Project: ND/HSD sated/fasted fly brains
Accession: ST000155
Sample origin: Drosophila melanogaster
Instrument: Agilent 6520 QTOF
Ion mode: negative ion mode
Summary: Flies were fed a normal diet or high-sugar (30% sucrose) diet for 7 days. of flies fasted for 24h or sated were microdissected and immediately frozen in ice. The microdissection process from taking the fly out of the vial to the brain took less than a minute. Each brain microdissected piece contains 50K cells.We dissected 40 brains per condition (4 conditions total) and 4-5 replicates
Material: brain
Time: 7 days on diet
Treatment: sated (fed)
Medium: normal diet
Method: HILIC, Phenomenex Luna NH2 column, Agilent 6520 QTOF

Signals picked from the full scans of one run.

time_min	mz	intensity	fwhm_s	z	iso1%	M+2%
22.58	554.811	8.4e2	44	1	33	45
22.59	630.791	6.9e2	29	-	-	-
22.61	176.045	7.8e2	18	-	-	-
22.63	306.077	9.7e2	43	-	-	-
22.63	254.962	7.9e2	14	-	-	-
22.64	390.866	1.3e3	44	-	-	-
22.64	313.896	6.8e2	14	-	-	-
22.66	380.904	1.3e3	67	-	-	-
22.66	374.856	1.1e3	47	-	-	-
22.66	432.828	1.0e3	56	-	-	-
22.66	332.887	7.7e2	15	-	-	-
22.66	520.844	7.7e2	20	-	-	-
22.68	463.020	1.1e3	12	-	-	-
22.68	463.974	7.6e2	13	-	-	-
22.68	168.962	7.5e2	9	-	-	-
22.69	150.938	1.1e3	32	-	-	-
22.69	478.994	8.7e2	8	-	-	-
22.69	408.874	7.2e2	54	-	-	-
22.71	519.020	1.4e3	13	-	-	-
22.71	504.000	1.4e3	7	1	31	-
22.71	448.003	1.2e3	13	-	-	-
22.71	275.881	8.6e2	17	-	-	-
22.71	436.064	8.3e2	11	-	-	-
22.71	658.792	7.5e2	40	-	-	-
22.73	516.804	7.8e2	6	-	-	-
22.74	655.793	7.3e2	48	-	-	-
22.74	198.953	7.2e2	14	-	-	-
22.76	255.234	1.0e3	25	-	-	-
22.76	186.980	8.3e2	13	-	-	-
22.76	450.833	6.7e2	18	-	-	-
22.78	353.854	8.2e2	12	-	-	-
22.78	176.981	8.0e2	18	-	-	-
22.78	491.798	7.0e2	6	-	-	-
22.79	313.894	7.0e2	9	-	-	-
22.79	516.797	6.8e2	6	-	-	-
22.81	254.956	1.0e3	39	-	-	-
22.81	734.768	8.7e2	28	-	-	-
22.83	186.977	9.9e2	8	-	-	-
22.83	291.087	7.6e2	18	-	-	-
22.84	212.915	1.0e3	10	-	-	-
22.84	637.786	9.4e2	11	-	-	-
22.84	551.817	8.0e2	41	-	-	-
22.86	442.870	1.0e3	47	-	-	-
22.88	176.931	1.7e3	101	-	-	-
22.88	477.838	1.2e3	57	-	-	-
22.88	657.792	8.8e2	29	-	-	-
22.89	380.903	1.2e3	8	-	-	-
22.89	317.891	6.6e2	6	-	-	-
22.91	595.014	8.6e2	16	1	41	-
22.94	374.857	8.3e2	11	-	-	-
22.94	198.956	7.8e2	13	-	-	-
22.94	255.093	7.0e2	14	-	-	-
22.96	372.862	1.8e3	98	-	-	-
22.96	442.868	1.1e3	35	-	-	-
22.96	155.061	1.0e3	65	-	-	-
22.96	270.930	9.7e2	14	-	-	-
22.98	1041.043	2.2e3	5	-	-	-
22.98	880.022	2.1e3	154	-	-	-
22.98	288.910	1.9e3	97	-	-	-
22.98	957.970	1.6e3	58	-	-	-
22.98	311.902	1.5e3	62	-	-	-
22.98	186.974	1.5e3	26	-	-	-
22.98	520.846	1.3e3	26	-	-	-
22.98	956.973	1.1e3	59	-	-	-
22.98	553.817	9.8e2	87	-	-	-
22.98	208.069	9.8e2	49	-	-	-
22.98	191.019	9.7e2	8	-	-	-
22.98	235.918	7.8e2	43	-	-	-
22.98	983.995	7.7e2	34	-	-	-
22.98	450.828	6.5e2	7	-	-	-
22.99	254.905	1.8e3	20	-	-	-
22.99	413.824	1.2e3	20	-	-	-
22.99	364.887	9.5e2	14	-	-	-
22.99	390.861	9.5e2	5	-	-	-
22.99	59.015	8.9e2	12	-	-	-
22.99	431.832	7.7e2	77	-	-	-
22.99	537.806	7.4e2	21	-	-	-
22.99	276.927	7.1e2	19	-	-	-
22.99	276.880	7.1e2	30	-	-	-
23.01	656.791	1.7e3	66	-	-	-
23.01	330.902	1.5e3	59	-	-	-
23.01	260.919	1.4e3	54	-	-	-
23.01	314.896	1.1e3	27	-	-	-
23.01	275.880	8.1e2	44	-	-	-
23.01	152.932	7.5e2	100	-	-	-
23.01	637.781	7.2e2	16	-	-	-
23.01	143.105	7.2e2	9	-	-	-
23.01	492.802	7.0e2	42	-	-	-
23.01	167.024	6.6e2	32	-	-	-
23.03	358.879	1.3e3	5	-	-	-
23.03	595.779	8.3e2	9	-	-	-
23.03	478.836	7.3e2	28	-	-	-
23.03	285.046	6.9e2	61	-	-	-
23.03	807.986	6.8e2	10	-	-	-
23.04	176.981	8.8e2	29	-	-	-
23.04	350.854	8.7e2	65	-	-	-
23.04	233.046	7.8e2	23	-	-	-
23.04	301.016	6.7e2	16	-	-	-
23.04	716.758	6.6e2	58	-	-	-
23.06	196.903	1.4e3	9	-	-	-
23.06	176.045	1.4e3	74	-	-	-
23.08	550.768	7.9e2	72	-	-	-
23.09	138.938	1.6e3	118	-	-	-
23.09	518.033	1.0e3	28	-	-	-
23.11	155.062	9.0e2	9	-	-	-
23.11	1030.010	8.3e2	69	-	-	-
23.11	175.957	6.8e2	21	-	-	-
23.13	456.967	6.5e2	13	-	-	-
23.14	143.109	7.3e2	15	-	-	-
23.14	195.938	6.7e2	10	-	-	-
23.16	358.880	1.5e3	60	-	-	-
23.19	212.912	1.2e3	24	-	-	-
23.23	699.793	6.5e2	23	-	-	-
23.24	196.907	1.4e3	9	-	-	-
23.24	364.890	9.2e2	71	-	-	-
23.26	500.839	2.1e3	73	-	-	-
23.26	253.019	7.0e2	10	-	-	-
23.28	248.868	6.9e2	7	-	-	-
23.29	399.867	8.5e2	15	-	-	-
23.31	330.903	1.5e3	20	-	-	-
23.31	313.899	8.6e2	58	-	-	-
23.34	171.139	8.2e2	70	-	-	-
23.36	501.832	8.1e2	6	-	-	-
23.38	371.868	1.2e3	64	-	-	-
23.38	413.873	1.2e3	10	-	-	-
23.38	596.817	1.1e3	13	-	-	-
23.38	581.814	6.6e2	50	-	-	-
23.39	288.910	2.0e3	58	-	-	-
23.39	260.514	6.9e2	9	-	-	-
23.41	308.506	1.7e3	11	-	-	-
23.41	134.973	1.0e3	15	-	-	-
23.41	235.918	6.9e2	41	-	-	-
23.43	272.881	1.4e3	65	-	-	-
23.43	196.903	9.7e2	12	-	-	-
23.44	413.864	1.2e3	9	-	-	-
23.44	597.821	6.9e2	20	-	-	-
23.48	640.778	7.6e2	34	-	-	-
23.51	196.907	1.4e3	13	-	-	-
23.51	332.891	9.3e2	26	-	-	-
23.51	478.833	7.9e2	9	-	-	-
23.51	537.803	7.2e2	35	-	-	-
23.53	276.877	7.3e2	14	-	-	-
23.54	1002.921	1.2e3	190	-	-	-
23.54	350.860	8.3e2	6	-	-	-
23.56	379.909	8.9e2	35	-	-	-
23.56	672.754	6.5e2	6	-	-	-
23.58	372.862	1.5e3	28	-	-	-
23.58	141.015	7.7e2	8	-	-	-
23.59	311.903	1.6e3	35	-	-	-
23.59	314.892	1.3e3	36	-	-	-
23.59	501.838	1.1e3	91	-	-	-
23.59	502.836	9.1e2	90	-	-	-
23.61	254.952	1.0e3	14	-	-	-
23.63	259.921	1.8e3	111	-	-	-
23.63	186.974	1.3e3	14	-	-	-
23.63	212.912	1.1e3	20	-	-	-
23.63	209.935	6.8e2	24	-	-	-
23.64	439.875	2.0e3	207	-	-	-
23.64	198.954	9.6e2	43	-	-	-
23.64	233.043	8.6e2	23	-	-	-
23.64	276.930	7.7e2	27	-	-	-
23.64	544.845	6.6e2	32	-	-	-
23.64	337.064	6.6e2	17	-	-	-
23.64	143.106	6.5e2	19	-	-	-
23.66	212.916	1.0e3	12	-	-	-
23.66	350.855	6.8e2	44	-	-	-
23.68	353.857	1.4e3	93	-	-	-
23.68	155.061	1.1e3	93	-	-	-
23.68	658.790	8.9e2	96	-	-	-
23.68	373.858	8.6e2	39	-	-	-
23.68	640.779	8.2e2	24	-	-	-
23.68	452.825	6.9e2	33	-	-	-
23.69	596.813	1.3e3	50	-	-	-
23.69	150.939	1.1e3	61	-	-	-
23.71	477.839	1.3e3	73	-	-	-
23.71	734.767	1.0e3	56	-	-	-
23.71	639.777	8.6e2	6	-	-	-
23.73	176.979	8.0e2	32	-	-	-
23.73	291.082	7.5e2	23	-	-	-
23.76	330.904	1.5e3	34	-	-	-
23.76	413.823	1.2e3	17	-	-	-
23.76	413.875	1.2e3	17	-	-	-
23.76	212.912	8.6e2	8	-	-	-
23.78	254.955	9.8e2	14	-	-	-
23.78	683.789	8.7e2	78	-	-	-
23.79	554.815	9.4e2	86	-	-	-
23.79	639.787	7.3e2	5	-	-	-
23.83	442.018	1.7e3	8	-	-	-
23.83	956.976	1.5e3	11	-	-	-
23.83	1000.924	1.5e3	17	-	-	-
23.83	1030.012	1.1e3	118	-	-	-
23.83	353.855	9.5e2	22	-	-	-
23.83	968.001	8.8e2	32	-	-	-
23.83	881.027	6.9e2	37	-	-	-
23.83	1031.987	6.7e2	13	-	-	-
23.86	864.737	8.3e2	14	-	-	-
23.86	478.833	7.7e2	24	-	-	-
23.86	735.763	7.4e2	21	-	-	-
23.88	198.954	9.1e2	8	-	-	-
23.93	311.904	1.8e3	30	-	-	-
